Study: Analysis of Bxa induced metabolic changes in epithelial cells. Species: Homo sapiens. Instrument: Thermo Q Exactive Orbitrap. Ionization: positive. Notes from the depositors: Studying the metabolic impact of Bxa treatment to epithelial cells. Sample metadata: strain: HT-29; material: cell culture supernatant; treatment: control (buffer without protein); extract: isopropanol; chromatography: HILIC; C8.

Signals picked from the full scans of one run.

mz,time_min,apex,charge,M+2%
200.041,9.49,5.7e4,-,-
628.279,9.49,3.5e4,1,-
314.643,9.49,2.3e4,2,-
333.129,9.49,2.0e4,-,-
115.087,9.50,1.1e5,-,-
74.096,9.50,6.0e4,-,-
157.074,9.51,6.2e4,-,-
179.062,9.51,3.7e4,-,-
340.130,9.51,3.5e4,-,-
70.065,9.51,2.3e4,-,-
219.170,9.51,2.3e4,-,-
191.077,9.53,1.3e5,1,-
189.135,9.54,2.0e5,-,-
145.134,9.54,8.9e4,-,-
128.107,9.54,2.9e4,-,-
130.082,9.54,2.6e4,-,-
127.123,9.54,1.9e4,-,-
486.235,9.54,6.6e4,-,-
508.217,9.54,5.5e4,1,-
661.324,9.54,5.1e4,-,-
194.033,9.54,4.4e4,-,-
530.199,9.54,3.9e4,1,-
441.673,9.54,3.8e4,2,-
522.709,9.54,3.6e4,2,-
692.270,9.54,3.3e4,1,-
522.238,9.54,3.1e4,-,-
492.744,9.54,2.8e4,-,-
515.218,9.54,2.8e4,1,-
201.160,9.54,2.8e4,-,-
419.692,9.54,2.3e4,2,-
515.228,9.54,2.1e4,-,-
302.183,9.54,2.1e4,-,-
609.761,9.54,2.1e4,-,-
331.166,9.55,1.9e5,-,-
645.359,9.55,1.5e5,-,-
667.341,9.55,1.1e5,-,-
163.144,9.55,6.9e4,-,-
507.236,9.55,5.0e4,2,-
72.081,9.55,4.9e4,-,-
580.289,9.55,3.1e4,2,-
112.075,9.55,2.7e4,-,-
511.718,9.55,2.5e4,2,-
488.262,9.55,1.6e5,2,-
415.210,9.55,9.3e4,1,6
623.377,9.55,6.2e4,1,-
404.219,9.55,5.1e4,1,-
503.735,9.55,3.6e4,-,-
215.088,9.55,3.3e4,-,-
418.218,9.55,2.5e4,-,-
496.245,9.55,2.2e4,2,-
170.098,9.56,4.1e4,-,-
353.148,9.56,4.6e4,-,-
514.726,9.56,4.1e4,-,-
477.773,9.56,2.8e4,-,-
101.107,9.56,2.7e4,-,-
191.077,9.57,2.0e5,-,-
521.235,9.57,1.8e5,-,-
510.244,9.57,1.5e5,2,-
426.201,9.57,9.3e4,2,-
359.165,9.57,8.5e4,-,-
689.322,9.57,8.4e4,1,-
315.201,9.57,8.0e4,1,-
499.755,9.57,7.1e4,2,-
518.227,9.57,5.7e4,2,-
440.200,9.57,4.2e4,2,-
646.362,9.57,3.7e4,-,-
315.188,9.57,3.4e4,-,-
591.279,9.57,3.3e4,2,-
415.711,9.57,3.2e4,-,-
602.271,9.57,3.0e4,-,-
668.344,9.57,2.9e4,1,-
527.252,9.57,2.8e4,-,-
698.286,9.57,2.7e4,-,-
332.169,9.57,2.3e4,-,-
368.129,9.57,2.1e4,-,-
293.219,9.57,9.0e4,1,-
683.306,9.57,7.8e4,1,-
185.069,9.57,7.0e4,-,-
541.236,9.57,6.3e4,1,-
437.192,9.57,5.3e4,-,-
337.183,9.57,4.9e4,-,-
525.717,9.57,4.8e4,-,-
559.246,9.57,3.9e4,1,-
430.682,9.57,3.9e4,2,-
203.150,9.57,3.3e4,-,-
521.737,9.57,2.9e4,-,-
429.209,9.57,2.6e4,2,-
569.297,9.57,2.3e4,2,-
606.752,9.57,2.3e4,-,-
504.237,9.57,2.1e4,-,-
226.086,9.58,3.0e4,-,-
143.081,9.58,2.5e4,-,-
605.279,9.58,2.1e4,2,-
147.116,9.60,9.7e4,1,-
227.137,9.62,2.5e4,-,-
366.151,9.63,2.8e4,-,-
175.115,9.63,2.3e4,-,-
156.073,9.64,2.1e4,-,-
147.109,9.64,4.0e4,-,-
309.166,9.65,4.1e4,1,-
